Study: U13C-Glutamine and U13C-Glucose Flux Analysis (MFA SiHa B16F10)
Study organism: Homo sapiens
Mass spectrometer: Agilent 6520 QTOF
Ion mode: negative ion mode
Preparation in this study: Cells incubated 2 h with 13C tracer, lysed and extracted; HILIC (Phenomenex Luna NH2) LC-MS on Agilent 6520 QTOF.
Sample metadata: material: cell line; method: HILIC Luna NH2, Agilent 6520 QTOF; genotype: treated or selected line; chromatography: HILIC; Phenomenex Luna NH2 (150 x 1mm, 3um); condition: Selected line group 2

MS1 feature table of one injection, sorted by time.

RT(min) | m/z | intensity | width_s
7.04 | 598.532 | 1.8e3 | 37
7.04 | 605.999 | 1.2e3 | 9
7.06 | 165.054 | 1.1e3 | 5
7.06 | 467.173 | 1.0e3 | 9
7.07 | 247.047 | 1.4e3 | 9
7.07 | 352.856 | 1.2e3 | 69
7.07 | 762.547 | 1.2e3 | 33
7.07 | 259.108 | 9.7e2 | 29
7.09 | 824.597 | 2.8e3 | 65
7.09 | 699.494 | 1.2e3 | 32
7.11 | 791.542 | 2.2e3 | 29
7.11 | 600.531 | 1.9e3 | 27
7.11 | 797.573 | 1.6e3 | 59
7.11 | 212.077 | 1.4e3 | 86
7.11 | 542.523 | 1.2e3 | 40
7.12 | 479.174 | 1.9e3 | 89
7.12 | 194.940 | 1.0e3 | 67
7.14 | 602.543 | 1.4e3 | 35
7.14 | 390.812 | 1.1e3 | 50
7.16 | 736.529 | 1.8e3 | 60
7.17 | 600.234 | 2.1e3 | 88
7.17 | 174.956 | 1.8e3 | 138
7.17 | 386.817 | 1.6e3 | 94
7.17 | 360.128 | 1.4e3 | 17
7.19 | 796.559 | 1.2e3 | 59
7.21 | 808.517 | 1.6e3 | 26
7.21 | 345.120 | 1.6e3 | 10
7.21 | 854.567 | 9.5e2 | 29
7.22 | 691.976 | 2.8e3 | 4
7.22 | 261.061 | 2.7e3 | 3
7.22 | 880.020 | 2.6e3 | 5
7.22 | 237.092 | 2.3e3 | 9
7.22 | 1176.232 | 2.2e3 | 3
7.22 | 1030.007 | 1.7e3 | 4
7.22 | 1031.977 | 1.5e3 | 7
7.22 | 390.809 | 1.2e3 | 21
7.22 | 599.514 | 1.1e3 | 14
7.22 | 295.997 | 9.4e2 | 8
7.24 | 825.603 | 1.9e3 | 55
7.24 | 1033.988 | 1.5e3 | 6
